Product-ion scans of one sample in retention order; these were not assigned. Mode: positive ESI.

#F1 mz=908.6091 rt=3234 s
848.614  100
849.750  40
890.857  33
626.300  32
502.458  30
281.186  27
874.292  20
503.340  16
878.139  15
274.003  14
308.691  11
389.095  10
730.545  9
504.274  8
381.174  8
283.258  8
623.358  7
776.672  6

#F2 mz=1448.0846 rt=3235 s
758.597  100
690.565  76
772.633  15
704.653  10
941.695  8
1389.177  6
873.647  4
716.675  2
843.781  1
759.717  1
732.691  1
691.580  1

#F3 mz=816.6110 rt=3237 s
757.671  100
675.672  67
184.058  55
798.835  20
718.576  19
389.345  6
631.672  5
526.731  4
552.677  4
465.496  4
307.249  4
186.054  3
633.503  3
464.365  3
504.594  3
736.694  2
409.165  2
760.592  2

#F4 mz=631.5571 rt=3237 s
95.084  100
631.557  89
109.100  73
123.115  34
97.100  32
121.100  29
135.115  22
137.131  15
93.069  15
111.115  15
107.084  14
267.265  8
149.130  7
147.115  7
133.099  7
177.161  7
291.264  6
161.131  6

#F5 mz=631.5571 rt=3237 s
347.287  100
341.389  78
273.242  64
291.253  58
267.207  40
557.658  36
293.307  28
349.285  23
249.248  21
265.287  18
177.109  18
191.167  17
575.655  15
149.114  14
321.335  14
179.149  12
247.232  10
189.096  10

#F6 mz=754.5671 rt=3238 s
184.067  100
695.480  41
619.616  10
711.495  8
631.773  6
184.916  3

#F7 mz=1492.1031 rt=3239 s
759.636  100
733.631  86
758.673  82
732.624  78
773.693  20
760.644  17
734.655  14
747.643  14
772.676  14
746.640  13
784.620  10
1432.185  10
785.644  10
942.674  7
706.496  7
916.701  7
707.685  7
941.762  5

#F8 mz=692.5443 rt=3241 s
184.089  100
185.022  24
451.360  9
186.079  7
674.728  6
450.259  5
509.441  4
452.493  4
482.427  4
325.285  4
648.213  3
351.228  3
690.416  3
379.276  3
481.358  2
195.215  2
661.087  2
353.235  2

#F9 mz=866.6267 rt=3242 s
807.598  100
806.642  49
683.576  34
502.465  28
848.545  27
184.142  21
559.586  15
586.491  14
504.452  13
781.735  12
779.599  10
808.725  9
681.551  8
576.508  8
725.431  6
554.343  6
823.567  6
506.438  5

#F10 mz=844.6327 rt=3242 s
184.056  100
659.562  38
185.022  33
826.704  30
784.585  14
637.735  12
785.586  12
557.547  11
186.112  8
746.711  8
757.773  8
809.612  6
490.461  5
507.760  4
552.424  4
791.628  4
786.571  4
541.204  4

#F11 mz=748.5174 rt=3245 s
183.994  100
624.651  62
623.583  58
390.366  31
184.983  16
730.561  12
359.342  6
186.083  3
388.435  3
563.560  3
602.597  2
601.622  2
508.437  2
483.494  1
650.557  1
649.596  1
484.363  1
671.712  1

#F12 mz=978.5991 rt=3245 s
959.611  100
922.630  67
880.610  59
720.212  58
750.245  49
639.505  40
336.329  34
575.631  31
909.676  27
850.471  25
405.091  24
962.759  20
270.952  17
352.988  14

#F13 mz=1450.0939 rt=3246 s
759.622  100
758.617  87
691.604  79
690.602  75
760.636  18
692.636  17
773.741  15
772.638  15
705.595  11
704.606  10
942.807  10
1390.216  8
941.657  7
874.741  5
873.656  3
1391.240  2
943.819  2
733.752  2

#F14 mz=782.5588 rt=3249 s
183.984  100
723.634  44
761.358  5
388.389  5
722.455  5
184.915  4
724.555  4
499.365  3
752.206  3
765.161  3
444.174  2

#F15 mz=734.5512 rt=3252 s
184.011  100
185.133  22
186.081  8
610.853  6
715.503  6
266.102  6
614.725  5
653.700  5
477.183  4
675.430  3
674.726  3
672.872  1

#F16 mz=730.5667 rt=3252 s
184.057  100
606.532  19
671.555  16
292.272  10
670.365  9
605.709  8
712.096  6
713.560  3
712.932  3
583.784  3
175.186  3
185.017  3
167.127  3
413.135  3
576.636  3
290.358  3
422.451  2
468.449  2

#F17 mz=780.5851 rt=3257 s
721.559  100
184.036  13
597.584  12
502.251  2

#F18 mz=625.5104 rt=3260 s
339.285  100
95.084  77
119.084  50
121.100  50
91.053  47
109.100  42
135.115  38
93.069  37
105.069  37
133.099  35
97.100  29
107.084  28
203.176  28
625.510  24
149.130  19
131.084  18
123.115  18
265.249  17

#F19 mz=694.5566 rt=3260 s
184.071  100
185.074  25
186.075  11
124.998  5
104.106  2

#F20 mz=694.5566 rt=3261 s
184.022  100
185.082  35
186.105  13
676.344  6
483.466  4
666.156  4
571.605  4
570.688  3
304.344  2
593.556  2
648.929  2
359.939  2
636.687  2
662.288  2
303.183  1
681.177  1

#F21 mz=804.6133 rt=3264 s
761.682  100
343.309  87
745.653  71
624.728  49
785.965  30
492.405  22
466.329  21
368.751  12
184.179  11
510.067  10
621.742  10
786.820  8
601.663  6
642.907  3

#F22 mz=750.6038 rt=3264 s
184.071  100
186.075  32
185.074  29
124.998  8
187.078  7
188.079  1
95.084  1
127.002  1

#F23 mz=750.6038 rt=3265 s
184.041  100
731.731  48
186.021  43
603.615  41
732.857  34
652.702  33
185.004  27
636.452  24
589.584  23
720.335  14
389.176  7

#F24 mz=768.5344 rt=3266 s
627.555  100
709.513  47
183.987  13
626.597  12
625.577  9
585.562  8
670.556  2
340.272  1
628.753  1

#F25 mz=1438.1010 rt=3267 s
692.600  100
746.613  77
760.718  14
706.614  11
747.610  10
929.721  10
691.622  7
690.605  7
1379.205  5
875.713  3
748.538  3
693.738  2
761.635  2
705.669  2

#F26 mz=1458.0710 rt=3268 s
766.626  100
692.670  82
767.702  38
693.608  37
716.582  34
742.796  23
743.633  21
706.685  17
768.734  14
780.652  11
949.729  10
717.597  9
875.713  9
1399.264  8
950.690  8
781.620  7
769.739  6
690.681  5

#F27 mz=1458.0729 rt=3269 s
766.639  100
692.544  69
716.528  28
742.573  25
768.660  11
690.587  10
767.532  10
780.714  9
693.152  9
706.659  8
575.768  6
875.784  6
756.850  5
1399.190  5
712.525  4
730.752  3
704.675  3
755.847  3

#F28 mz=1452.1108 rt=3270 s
692.645  100
693.631  97
759.614  79
758.574  63
760.603  18
694.640  16
773.607  16
942.669  13
772.628  12
707.622  11
706.606  10
941.670  10
1392.155  9
943.686  4
1393.156  4
774.723  4
876.622  4
875.748  3

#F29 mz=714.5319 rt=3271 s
655.458  100
509.486  40
714.531  28
146.980  25
184.071  13
531.467  12
654.436  1

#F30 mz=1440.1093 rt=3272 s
693.636  100
692.647  96
747.611  76
746.598  59
694.608  18
748.633  17
761.662  15
760.669  14
930.765  11
707.626  11
706.630  9
1380.135  9
929.727  8
876.683  4
762.616  3
875.674  3
1381.222  3
931.650  3

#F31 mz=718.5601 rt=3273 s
184.036  100
185.090  23
718.556  18
658.669  12
299.258  8
701.984  7
700.783  7
661.979  7
476.366  6
479.524  5
657.573  5
573.670  5
593.689  4
511.668  4
597.798  4
378.220  4
480.416  4
481.533  4

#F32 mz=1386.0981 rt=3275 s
693.639  100
692.655  70
694.621  33
707.657  16
706.610  12
876.705  8
708.614  5
875.687  5
1327.182  3
877.781  3
1326.133  2
778.883  2
777.729  1

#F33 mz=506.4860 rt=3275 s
250.249  100
268.260  16
264.265  15
238.250  13
252.265  3
282.275  2
256.260  2
95.084  2
109.100  1
121.100  1
236.234  1

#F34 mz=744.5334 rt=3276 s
184.071  100
603.517  23
185.074  13
602.514  5
186.075  3
601.510  2
124.998  1

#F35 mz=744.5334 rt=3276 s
183.991  100
603.624  66
184.966  22
602.558  21
684.600  9
647.636  7
685.533  5
601.483  5
607.635  4
619.580  4
600.538  3
403.422  3
701.332  3
608.550  2
421.319  2
422.249  2
645.659  2
646.542  2

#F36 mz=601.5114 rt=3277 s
601.510  100
95.084  67
109.100  44
121.100  35
135.115  32
123.115  27
265.249  24
97.100  21
149.130  18
93.069  17
263.233  17
107.084  16
137.131  12
111.115  11
163.146  10
133.099  10
247.238  10
175.146  9

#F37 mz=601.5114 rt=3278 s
265.288  100
319.292  85
263.212  65
527.528  36
245.201  20
545.564  19
135.079  17
321.311  17
301.256  16
149.114  13
175.078  12
163.079  12
161.117  10
323.253  9
189.183  9
509.423  9
339.292  8
165.183  7

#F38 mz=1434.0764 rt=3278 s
742.650  100
692.629  73
717.642  16
756.613  16
706.752  16
716.659  15
718.693  10
875.691  7
925.800  6
1375.288  4
741.769  4
730.757  2
740.690  2
743.848  2
693.633  2
901.751  2
690.594  1
900.930  1

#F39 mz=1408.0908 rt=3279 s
692.596  100
716.618  70
730.615  12
706.614  10
899.666  8
875.670  5
1349.217  5
715.701  4
717.716  3
690.663  1
714.562  1
693.785  1
718.724  1

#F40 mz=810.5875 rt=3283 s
184.015  100
648.799  28
630.811  20
629.973  20
632.840  16
751.572  12
647.844  10
627.551  8
712.734  6
792.920  4
185.075  4
646.615  4
767.629  4
548.487  3
618.959  3
282.294  3
506.459  3
464.163  2

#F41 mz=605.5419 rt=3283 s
95.084  100
109.100  64
97.100  42
121.100  40
135.115  36
123.115  23
111.115  21
107.084  17
93.069  16
149.131  15
605.541  11
137.131  9
265.249  9
247.239  7
163.146  5
151.146  4
165.162  4
111.079  4

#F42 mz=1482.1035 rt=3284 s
692.575  100
790.599  79
804.604  18
706.679  14
973.685  13
875.709  7
693.661  7
788.836  6
792.766  6
1423.243  5
694.656  5
690.693  4
787.663  4
695.813  4
747.704  4
791.682  3
766.733  3
786.867  3

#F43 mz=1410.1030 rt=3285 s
692.649  100
693.660  65
717.663  52
718.665  50
716.631  41
706.650  13
694.615  12
731.647  9
732.687  9
900.770  8
707.705  8
730.668  8
875.653  7
901.817  6
1350.115  5
899.690  4
1351.198  4
876.730  4

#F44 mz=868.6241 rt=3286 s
184.080  100
808.627  71
809.630  47
490.383  35
504.359  30
626.366  22
851.853  19
563.685  16
612.275  15
478.399  14
465.452  11
464.326  11
585.443  9
601.551  9
678.431  9
780.516  8
582.453  8
714.392  8

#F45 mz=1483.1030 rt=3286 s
792.682  100
692.656  86
601.575  47
742.587  36
791.665  24
693.645  23
790.613  19
706.656  15
806.680  14
975.743  7
875.675  6
805.848  6
1425.159  5
793.623  5
766.654  4
694.716  4
768.781  3
707.679  3

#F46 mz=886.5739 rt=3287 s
826.454  100
868.185  67
827.690  66
701.524  66
655.536  65
517.088  57
606.255  50
785.647  48
799.488  47
602.162  44
605.452  44
647.597  42
235.083  39
800.850  38
809.033  37
504.173  36
283.188  36
183.840  31

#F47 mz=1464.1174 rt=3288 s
692.633  100
772.641  86
746.649  39
718.644  26
717.640  24
747.636  22
716.592  19
786.666  14
706.623  14
955.799  13
1405.176  9
760.687  8
731.690  4
929.754  4
1404.162  4
773.599  4
732.607  4
748.662  3

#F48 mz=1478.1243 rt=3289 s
692.630  100
693.631  96
785.649  81
784.664  68
786.641  20
799.665  20
694.630  18
968.727  14
798.656  12
706.640  11
707.651  10
1418.151  9
967.689  8
718.636  6
719.612  6
758.627  5
759.675  5
1419.229  4

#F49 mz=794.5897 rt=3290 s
735.533  100
183.998  99
184.984  25
611.511  19
653.637  13
185.998  10
651.649  2
794.597  2
652.716  2
484.448  1

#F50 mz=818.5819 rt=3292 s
184.048  100
185.033  19
759.574  14
464.378  8
551.479  7
552.385  6
186.114  6
633.694  3
635.543  3
720.605  2
465.506  2
800.766  2
550.490  2
507.404  1
310.055  1
508.471  1
758.587  1

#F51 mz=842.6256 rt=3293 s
184.069  100
657.679  68
783.663  42
824.487  35
310.060  19
490.472  16
509.745  14
464.429  14
535.556  13
744.684  12
795.543  12
656.756  11
530.430  10
581.106  10
683.856  10
308.112  9
799.603  9
782.689  9

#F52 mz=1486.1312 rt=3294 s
793.634  100
792.633  69
692.652  65
693.614  55
794.629  21
807.684  14
694.600  11
706.643  10
806.647  10
707.654  9
976.698  9
1426.101  7
876.652  5
975.711  4
718.646  4
875.652  4
768.661  3
1427.242  3

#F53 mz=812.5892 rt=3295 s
183.987  100
753.545  69
725.529  68
714.736  39
184.993  29
605.621  28
207.967  28
627.563  22
794.722  16
186.026  13
671.523  11
492.408  9
463.305  4
464.512  3
608.623  3
390.353  3
726.721  3
645.430  2

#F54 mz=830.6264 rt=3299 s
771.609  100
647.684  19
535.275  13
612.572  12
520.390  12
590.254  11
488.258  9
383.431  8
534.273  8
772.531  8
184.173  6
756.668  6
787.568  6
530.159  5
483.365  4
198.095  4
639.820  3
811.489  3

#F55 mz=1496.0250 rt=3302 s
748.504  100
792.739  26
730.690  21
364.357  19
970.936  19
704.657  16
607.556  12
385.406  11
780.633  8
975.774  7
806.792  7
721.845  6
703.722  6
1437.335  6
778.572  5
718.756  5
1099.652  4
793.752  4

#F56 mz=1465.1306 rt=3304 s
693.623  100
692.610  91
773.647  87
719.667  65
718.637  63
772.659  60
747.632  46
746.625  33
694.728  22
774.644  19
720.657  19
748.681  18
787.675  17
956.749  10
786.594  9
761.698  8
732.739  8
955.711  8

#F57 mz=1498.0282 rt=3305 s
749.602  100
748.622  72
750.668  60
780.679  41
766.671  38
732.753  29
792.715  27
364.275  22
718.574  18
972.061  17
731.745  13
386.310  12
385.288  12
793.709  11
806.821  10
949.819  10
365.260  10
972.955  9

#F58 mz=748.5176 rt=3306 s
364.254  100
385.261  42
730.560  14
607.539  5
364.989  3
266.273  3
508.309  2
184.059  2
385.891  1

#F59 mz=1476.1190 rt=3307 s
692.574  100
718.638  93
758.656  75
784.657  68
772.746  17
798.782  14
967.714  12
706.664  12
1417.154  11
732.733  11
717.654  8
716.638  7
941.868  7
759.751  6
693.188  5
719.712  5
757.687  4
875.726  3

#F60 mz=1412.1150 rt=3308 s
719.641  100
693.631  95
718.630  83
692.626  83
720.673  19
694.631  17
706.637  14
733.673  14
707.658  13
732.653  12
1352.232  9
902.731  9
876.769  7
875.764  6
901.717  5
1353.208  5
877.767  3
804.736  3

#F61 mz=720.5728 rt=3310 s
183.992  100
184.992  31
185.971  12

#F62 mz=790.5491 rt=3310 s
731.322  100
183.998  30
649.642  11
605.713  11
732.182  8
747.476  7
692.492  6
509.751  6
606.817  5
772.771  5
774.077  4
550.408  4
184.917  3
503.143  3
510.374  3
502.422  3
480.314  2
738.523  2

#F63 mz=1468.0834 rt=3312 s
719.596  100
720.678  81
694.664  64
748.636  60
693.308  56
747.668  55
721.728  55
718.734  44
775.799  40
774.646  39
749.758  35
1108.707  34
1408.205  34
695.706  29
773.969  25
733.813  23
773.068  23
746.716  21

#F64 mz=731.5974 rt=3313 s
184.002  100
266.226  20
267.183  13
608.784  5
184.971  5
687.446  4
577.627  3
713.571  2
494.322  2
674.546  2
359.154  2
673.713  2
166.005  1

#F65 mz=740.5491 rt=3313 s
681.473  100
535.501  34
740.546  28
146.980  24
557.482  16
184.071  11
599.494  5
313.269  2
680.449  2

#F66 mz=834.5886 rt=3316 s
183.966  100
775.612  57
651.588  27
654.883  22
672.728  10
747.685  9
522.415  8
509.227  6
668.758  5
818.451  5
262.237  4

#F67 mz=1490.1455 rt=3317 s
718.639  100
772.652  76
786.645  16
732.618  11
955.817  9
770.712  7
719.638  6
1431.291  5
744.696  5
773.658  5
716.719  5
769.714  5
720.614  4
717.698  4
758.668  4
771.708  3
901.633  3
768.610  3

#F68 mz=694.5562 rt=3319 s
184.071  100
185.074  26
186.075  12
124.998  2
104.106  1

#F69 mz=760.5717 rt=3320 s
184.063  100
185.157  13
742.460  11
465.364  10
496.589  7
226.140  6
637.940  5
427.003  5
459.165  5
352.916  3

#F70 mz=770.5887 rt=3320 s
184.026  100
727.532  96
185.021  34
629.565  18
647.657  10
186.115  10
386.252  7
711.654  5
505.350  5
728.462  3
587.517  2
752.623  2
710.799  2
487.215  2
502.396  2

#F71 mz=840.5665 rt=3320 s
657.513  100
781.504  71
146.980  70
184.071  36
635.531  20
97.100  17
306.004  13
655.556  11
111.115  9
95.084  5
464.343  4
109.100  3
125.131  2
341.300  2
91.053  2
121.100  2
307.296  2
104.106  2

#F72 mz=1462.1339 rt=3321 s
718.622  100
719.652  61
744.653  55
743.624  38
742.634  34
769.635  24
768.630  21
692.618  19
693.607  17
732.649  14
1402.119  9
758.706  8
756.713  7
757.698  7
901.631  7
926.725  6
720.617  6
1403.201  6

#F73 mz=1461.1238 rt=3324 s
718.649  100
742.630  66
768.621  55
692.611  44
719.640  32
743.633  25
769.632  21
693.629  16
756.653  13
732.642  10
782.670  8
925.712  7
706.625  7
1401.124  6
744.628  6
1402.234  5
875.735  5
951.682  5

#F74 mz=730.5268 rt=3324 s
184.071  100
589.511  68
266.281  14
95.084  9
121.100  7
135.115  7
265.249  7
251.234  7
109.100  6
97.100  4
149.130  4
111.115  4
339.285  3
308.291  3
325.269  3
294.275  2
247.239  2
123.115  2

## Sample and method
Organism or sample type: Homo sapiens
MS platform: LTQ Orbitrap Velos
Method: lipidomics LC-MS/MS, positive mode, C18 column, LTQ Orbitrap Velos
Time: 7 h
Extract: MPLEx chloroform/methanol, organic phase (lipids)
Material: cultured lung cells, lipid extract
Strain: Calu-3
Treatment: pandemic H1N1 influenza virus (Cal04)
Dataset: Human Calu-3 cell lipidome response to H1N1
